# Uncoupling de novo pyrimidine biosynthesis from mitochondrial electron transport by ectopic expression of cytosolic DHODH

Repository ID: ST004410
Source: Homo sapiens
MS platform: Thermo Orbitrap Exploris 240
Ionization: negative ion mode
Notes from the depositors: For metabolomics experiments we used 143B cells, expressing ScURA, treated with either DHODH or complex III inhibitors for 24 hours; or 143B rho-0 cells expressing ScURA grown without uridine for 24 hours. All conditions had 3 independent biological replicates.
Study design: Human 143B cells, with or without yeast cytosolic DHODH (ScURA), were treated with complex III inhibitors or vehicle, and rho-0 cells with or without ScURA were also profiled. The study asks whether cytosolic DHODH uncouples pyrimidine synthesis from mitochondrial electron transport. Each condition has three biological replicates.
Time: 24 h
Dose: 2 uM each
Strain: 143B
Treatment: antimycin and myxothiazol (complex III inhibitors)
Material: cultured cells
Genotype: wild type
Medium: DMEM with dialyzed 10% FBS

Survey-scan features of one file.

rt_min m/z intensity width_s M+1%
14.05 438.848 6.8e5 6 -
14.05 614.812 5.0e5 5 -
14.05 636.794 4.3e5 6 -
14.05 162.960 3.3e5 5 -
14.06 258.913 1.3e6 7 -
14.06 100.986 9.9e5 4 -
14.06 478.841 3.5e5 5 -
14.06 270.215 1.3e5 7 -
14.08 61.000 6.1e5 18 -
14.08 335.876 2.7e5 4 -
14.08 241.217 2.3e5 11 -
14.09 116.929 9.0e5 4 -
14.09 324.885 6.1e5 6 -
14.09 194.906 3.4e5 8 -
14.09 78.959 3.4e5 18 -
14.09 544.813 2.2e5 4 -
14.11 162.960 1.6e6 5 -
14.11 558.795 7.9e5 5 -
14.11 452.831 5.6e5 5 -
14.11 419.845 4.9e5 5 -
14.11 472.827 4.6e5 3 -
14.11 346.866 4.3e5 5 -
14.11 505.813 3.4e5 7 -
14.11 287.899 1.9e5 9 -
14.11 213.186 1.3e5 7 -
14.13 664.760 5.4e5 6 -
14.13 399.848 4.2e5 5 -
14.13 320.885 3.7e5 7 -
14.13 631.774 3.3e5 4 -
14.13 285.271 1.7e5 7 -
14.14 446.845 1.4e6 6 -
14.14 525.809 3.9e5 5 -
14.14 578.791 2.9e5 6 -
14.14 611.777 2.7e5 5 -
14.14 157.087 2.4e5 25 -
14.14 532.813 1.5e5 6 -
14.16 479.831 9.4e5 7 -
14.16 658.774 5.0e5 8 -
14.16 163.062 3.3e5 8 -
14.16 627.787 3.3e5 7 -
14.16 764.738 2.6e5 9 -
14.16 157.123 2.4e5 11 -
14.16 837.377 2.0e5 5 -
14.17 166.957 2.1e6 4 -
14.17 605.792 5.6e5 7 -
14.17 842.046 2.9e5 7 -
14.17 678.770 2.4e5 7 -
14.17 718.081 2.1e5 4 -
14.19 691.760 8.0e5 7 -
14.19 744.742 5.7e5 7 -
14.20 82.030 1.8e5 18 -
14.23 236.931 1.1e6 29 -
14.23 86.975 9.6e5 9 -
14.25 797.724 3.3e5 6 -
14.28 230.936 1.7e6 6 -
14.28 246.898 7.3e5 19 -
14.28 298.905 4.1e5 8 -
14.30 226.862 8.1e5 10 -
14.30 458.826 3.8e5 10 -
14.30 404.869 3.2e5 7 -
14.31 255.229 3.3e5 5 -
14.31 220.919 3.1e5 8 -
14.33 100.217 5.0e5 8 -
14.34 180.926 1.4e6 11 -
14.34 91.022 9.2e5 189 -
14.34 334.881 7.9e5 24 -
14.34 552.810 7.1e5 8 -
14.34 208.954 6.2e5 15 -
14.34 60.987 6.0e5 35 -
14.34 74.962 5.5e5 11 -
14.34 485.853 4.7e5 7 -
14.36 286.890 1.0e6 18 -
14.36 364.877 9.3e5 19 -
14.36 536.813 7.5e5 19 -
14.37 426.849 1.8e6 22 -
14.37 228.925 1.2e6 20 -
14.37 352.861 1.0e6 11 -
14.37 521.822 7.7e5 20 -
14.37 658.774 5.7e5 20 -
14.37 83.724 3.0e5 11 -
14.39 860.381 1.5e6 19 -
14.39 164.964 1.2e6 25 -
14.39 730.785 1.1e6 7 -
14.39 638.778 9.1e5 14 -
14.39 124.972 4.8e5 31 -
14.40 393.863 1.8e6 5 -
14.40 446.845 1.4e6 18 -
14.40 602.307 1.1e6 19 -
14.40 315.402 1.1e6 20 -
14.40 315.902 9.0e5 10 -
14.40 725.107 8.3e5 5 -
14.40 392.854 7.6e5 20 -
14.40 70.311 6.9e5 7 -
14.40 101.989 6.8e5 10 -
14.40 256.927 6.3e5 7 -
14.40 473.846 5.1e5 8 -
14.40 218.921 3.7e5 8 -
14.42 732.426 1.4e6 13 -
14.42 694.806 9.7e5 16 -
14.42 334.906 9.6e5 15 -
14.42 803.403 8.9e5 17 -
14.42 789.779 8.5e5 16 -
14.42 294.893 7.1e5 8 -
14.42 803.245 5.4e5 6 -
14.42 642.777 4.4e5 37 -
14.44 683.774 2.0e6 14 -
14.44 585.796 1.2e6 19 -
14.44 774.749 1.2e6 21 -
14.44 822.752 1.1e6 20 -
14.44 145.984 1.1e6 28 -
14.44 495.841 1.1e6 11 -
14.44 320.885 7.4e5 21 -
14.44 153.200 4.7e5 13 -
14.44 86.972 4.5e5 11 -
14.45 838.391 1.6e6 11 -
14.45 296.908 1.5e6 22 -
14.45 334.910 1.1e6 18 -
14.45 622.316 8.5e5 8 -
14.45 697.106 8.2e5 20 -
14.45 704.441 6.4e5 14 -
14.45 83.724 6.0e5 10 -
14.45 640.791 5.0e5 8 -
14.45 614.300 4.8e5 8 -
14.45 91.971 3.8e5 16 -
14.47 479.831 1.7e6 24 -
14.47 738.113 1.5e6 13 -
14.47 400.883 1.4e6 11 -
14.47 387.878 1.3e6 18 -
14.47 420.864 1.3e6 15 -
14.47 334.883 1.2e6 20 -
14.47 440.886 1.1e6 21 -
14.47 185.971 1.1e6 24 -
14.47 100.218 8.4e5 12 -
14.47 82.085 6.9e5 17 -
14.47 761.754 6.8e5 20 -
14.47 788.423 6.5e5 12 -
14.47 186.972 5.9e5 31 -
14.47 586.817 5.7e5 10 -
14.47 347.871 5.1e5 8 -
14.47 228.941 4.3e5 6 -
14.47 720.765 4.1e5 10 -
14.47 171.139 4.0e5 6 -
14.48 668.785 1.6e6 17 -
14.48 833.743 1.6e6 16 -
14.48 648.118 1.5e6 15 -
14.48 732.759 1.3e6 11 -
14.48 750.263 1.0e6 15 -
14.48 692.781 9.8e5 20 -
14.48 430.849 8.6e5 30 -
14.48 580.325 8.5e5 9 -
14.48 179.987 8.1e5 14 -
14.48 856.226 6.5e5 5 -
14.48 190.944 6.0e5 16 -
14.50 537.832 1.7e6 12 -
14.50 527.330 1.7e6 19 -
14.50 727.779 1.6e6 16 -
14.50 803.070 1.5e6 14 -
14.50 719.095 1.5e6 19 -
14.50 811.761 1.4e6 11 -
14.50 73.976 1.3e6 18 -
14.50 810.070 1.1e6 18 -
14.50 782.076 1.1e6 8 -
14.50 356.903 9.8e5 11 -
14.50 811.736 9.7e5 10 -
14.50 94.981 7.7e5 10 -
14.50 795.416 6.9e5 15 -
14.50 708.772 6.2e5 13 -
14.50 72.755 4.9e5 17 -
14.50 759.757 4.2e5 11 -
14.50 653.792 4.0e5 12 -
14.50 773.247 4.0e5 16 -
14.51 655.289 1.7e6 17 88
14.51 825.060 1.6e6 11 -
14.51 314.918 1.4e6 13 -
14.51 79.863 1.4e6 16 -
14.51 60.759 1.3e6 20 -
14.51 684.108 1.3e6 9 -
14.51 354.892 1.3e6 13 -
14.51 644.298 1.3e6 17 41
14.51 676.112 1.2e6 6 -
14.51 526.841 1.1e6 9 -
14.51 760.429 9.8e5 10 -
14.51 845.391 9.8e5 17 -
14.51 470.841 8.6e5 29 -
14.51 64.424 8.4e5 13 -
14.51 768.082 8.3e5 17 -
14.51 102.990 8.1e5 15 -
14.51 139.994 6.6e5 11 -
14.51 836.749 6.4e5 9 -
14.51 85.750 5.2e5 17 -
14.51 87.972 4.5e5 15 -
14.53 724.773 2.0e6 16 -
14.53 663.806 1.9e6 10 -
14.53 855.725 1.9e6 13 -
14.53 758.779 1.9e6 5 -
14.53 632.805 1.9e6 20 -
14.53 579.823 1.8e6 12 -
14.53 866.717 1.7e6 15 -
14.53 788.089 1.7e6 7 -
14.53 752.767 1.6e6 10 -
14.53 789.738 1.4e6 20 96
14.53 689.451 1.4e6 14 -
14.53 62.202 1.3e6 19 -
14.53 773.435 1.2e6 11 -
14.53 852.718 1.0e6 14 -
14.53 744.742 7.6e5 17 -
14.53 652.815 6.8e5 14 -
14.53 725.441 6.2e5 6 -
14.53 123.971 6.1e5 28 -
14.53 579.796 5.5e5 8 -
14.53 73.726 4.2e5 24 -
14.53 834.245 4.1e5 6 -
14.54 702.791 1.7e6 5 -
14.54 739.428 1.7e6 15 116
14.54 897.702 1.6e6 14 -
14.54 389.876 1.6e6 15 -
14.54 568.832 1.6e6 12 -
14.54 661.449 1.5e6 12 -
14.54 91.637 1.5e6 19 -
14.54 373.867 1.5e6 20 -
14.54 800.770 1.3e6 16 -
14.54 860.714 1.3e6 14 -
14.54 717.446 1.2e6 7 -
14.54 830.738 1.1e6 8 -
14.54 431.868 1.1e6 18 -
14.54 245.958 1.0e6 10 -
14.54 736.797 9.4e5 11 -
14.54 76.198 9.4e5 18 -
14.54 527.830 9.2e5 15 -
14.54 610.823 9.1e5 16 -
14.54 747.788 8.9e5 20 -
14.54 323.905 8.0e5 20 -
14.54 207.953 8.0e5 26 -
14.54 91.022 7.9e5 176 -
14.54 499.827 7.5e5 24 -
14.54 515.850 7.1e5 8 -
14.54 206.953 5.9e5 20 -
14.54 342.895 5.7e5 32 -
14.54 667.466 4.8e5 7 -
14.54 462.868 4.1e5 13 -
14.54 242.945 4.1e5 10 -
14.56 313.918 2.0e6 24 -
14.56 614.801 1.8e6 18 -
14.56 340.881 1.4e6 15 -
14.56 760.094 1.4e6 11 -
14.56 845.223 1.2e6 15 143
14.56 895.368 1.2e6 17 -
14.56 70.311 1.1e6 12 -
14.56 483.866 8.9e5 8 -
14.56 64.424 8.3e5 7 -
14.56 402.371 7.8e5 18 -
14.56 682.123 7.6e5 18 -
14.56 759.255 6.0e5 13 -
14.56 853.053 5.2e5 6 -
14.57 754.417 1.8e6 11 80
14.57 454.351 1.7e6 13 -
14.57 767.748 1.5e6 18 -
14.57 878.209 1.5e6 9 -
14.57 711.433 1.4e6 11 -
14.57 335.398 1.3e6 20 -
14.57 708.271 1.1e6 7 -
14.57 816.083 1.1e6 16 -
14.57 873.713 1.1e6 14 84
14.57 697.280 8.8e5 12 70
14.57 86.974 8.7e5 13 -
14.57 838.724 8.4e5 11 -
14.57 808.755 8.1e5 10 -
14.57 161.976 8.0e5 14 -
14.57 705.771 7.9e5 17 -
14.57 641.779 7.7e5 10 -
14.57 507.333 6.9e5 6 -
14.57 898.207 6.3e5 9 -
14.59 817.398 2.0e6 11 -
14.59 442.864 1.8e6 23 -
14.59 710.119 1.3e6 12 -
14.59 705.797 1.2e6 7 -
14.59 303.909 1.1e6 22 -
14.59 830.050 9.7e5 9 -
14.59 664.308 5.6e5 7 -
14.59 82.975 5.4e5 26 -
14.59 298.906 3.8e5 11 -
14.61 226.863 1.5e6 23 -
14.61 864.717 1.4e6 11 -
14.61 400.850 1.1e6 7 -
14.61 165.973 1.0e6 14 -
14.61 794.729 8.3e5 7 -
14.61 188.937 7.5e5 29 -
14.61 747.089 7.4e5 17 82
14.61 716.758 7.0e5 7 -
14.61 294.893 6.4e5 6 -
14.61 808.394 6.2e5 5 -
14.61 349.389 4.2e5 7 -
14.61 94.990 3.5e5 10 -
14.62 270.929 1.2e6 24 -
14.62 759.407 1.2e6 4 -
14.62 568.303 7.2e5 7 -
14.62 885.694 6.4e5 6 -
14.64 832.712 1.6e6 7 -
14.64 688.764 1.2e6 7 -
14.64 808.060 1.1e6 7 -
14.64 609.792 8.8e5 7 -
14.64 704.766 8.1e5 7 -
14.64 757.748 6.4e5 6 -
14.64 554.812 6.0e5 6 -
14.64 82.975 5.9e5 28 -
14.65 662.774 1.3e6 6 51
14.65 799.725 1.2e6 6 -
14.65 724.085 1.2e6 5 -
14.65 768.739 1.2e6 6 -
14.65 364.877 1.0e6 9 -
14.65 737.417 9.6e5 7 -
14.65 668.763 9.4e5 7 -
14.65 534.815 9.3e5 6 -
14.65 376.370 9.1e5 7 73
14.65 674.267 7.9e5 5 95
14.65 821.721 7.1e5 5 -
14.65 727.249 6.5e5 7 97
14.65 747.246 5.1e5 8 -
14.65 514.819 4.3e5 8 -
14.65 810.731 4.3e5 5 -
14.65 324.885 3.6e5 10 -
14.67 417.842 1.0e6 5 29
14.67 621.285 1.0e6 6 75
14.67 852.708 9.8e5 5 -
14.67 780.231 7.0e5 5 -
14.67 651.784 6.6e5 10 -
14.67 545.819 6.1e5 5 -
14.67 588.299 4.2e5 8 -
14.68 342.882 2.1e6 7 -
14.68 461.836 2.0e6 7 -
14.68 575.788 1.9e6 5 -
14.68 701.748 1.8e6 5 -
14.68 302.891 1.7e6 6 -
14.68 409.356 1.6e6 6 -
14.68 356.374 1.1e6 8 -
14.68 787.717 1.0e6 5 -
14.68 606.789 7.6e5 7 -
14.68 694.263 6.3e5 6 92
14.68 629.801 6.3e5 5 -
14.68 434.836 6.2e5 5 -
14.68 776.726 5.4e5 5 -
14.68 454.832 5.4e5 5 -
14.68 487.818 4.9e5 5 -
14.68 702.251 4.8e5 4 -
14.68 712.752 4.7e5 7 -
14.68 641.281 4.7e5 6 -
14.68 208.954 4.4e5 7 -
14.68 69.864 3.1e5 4 -
14.70 856.673 1.7e6 7 -
14.70 595.784 1.5e6 6 -
14.70 206.911 1.3e6 5 -
14.70 648.767 1.3e6 5 -
14.70 754.730 1.2e6 4 -
14.70 689.739 1.0e6 5 -
14.70 742.722 9.0e5 5 -
14.70 670.762 8.6e5 5 -
14.70 583.775 8.4e5 6 -
14.70 678.749 7.7e5 3 -
14.70 795.704 6.8e5 5 -
14.70 617.779 4.7e5 6 -
14.70 496.826 4.2e5 7 -
14.70 659.771 3.8e5 5 -
14.70 553.806 3.2e5 5 -
14.70 690.771 3.0e5 4 -
14.70 604.273 3.0e5 4 -
14.71 750.709 1.8e6 6 -
14.71 328.888 1.6e6 8 -
14.71 636.757 1.6e6 5 -
14.71 469.824 1.3e6 6 -
14.71 364.858 1.0e6 5 -
14.71 656.753 9.6e5 4 -
14.71 625.766 8.0e5 4 -
14.71 684.737 6.0e5 6 -
14.71 417.343 5.0e5 7 -
14.71 372.877 4.8e5 7 -
14.71 401.850 4.4e5 7 -
14.71 646.743 4.3e5 4 -
14.71 600.780 3.9e5 6 -
14.71 803.692 3.5e5 5 -
14.71 728.726 3.0e5 5 -
14.71 768.682 2.1e5 9 -
14.73 766.683 1.4e6 7 -
14.73 477.810 1.2e6 6 -
14.73 603.771 1.0e6 5 -
14.73 872.647 9.8e5 7 -
14.73 591.762 8.7e5 7 23
14.73 394.859 8.1e5 10 -
14.73 697.726 6.7e5 4 -
14.73 664.741 6.3e5 5 -
14.73 446.823 5.1e5 9 -
14.73 580.770 4.8e5 6 -
14.73 611.758 4.7e5 7 60
14.73 550.789 4.7e5 7 -
14.73 637.259 3.2e5 4 -
14.73 705.714 3.0e5 4 -
14.73 770.705 2.9e5 4 -
14.73 645.775 2.5e5 5 -
14.73 653.731 2.2e5 8 -
14.73 286.896 2.0e5 7 -
14.75 516.798 1.8e6 7 -
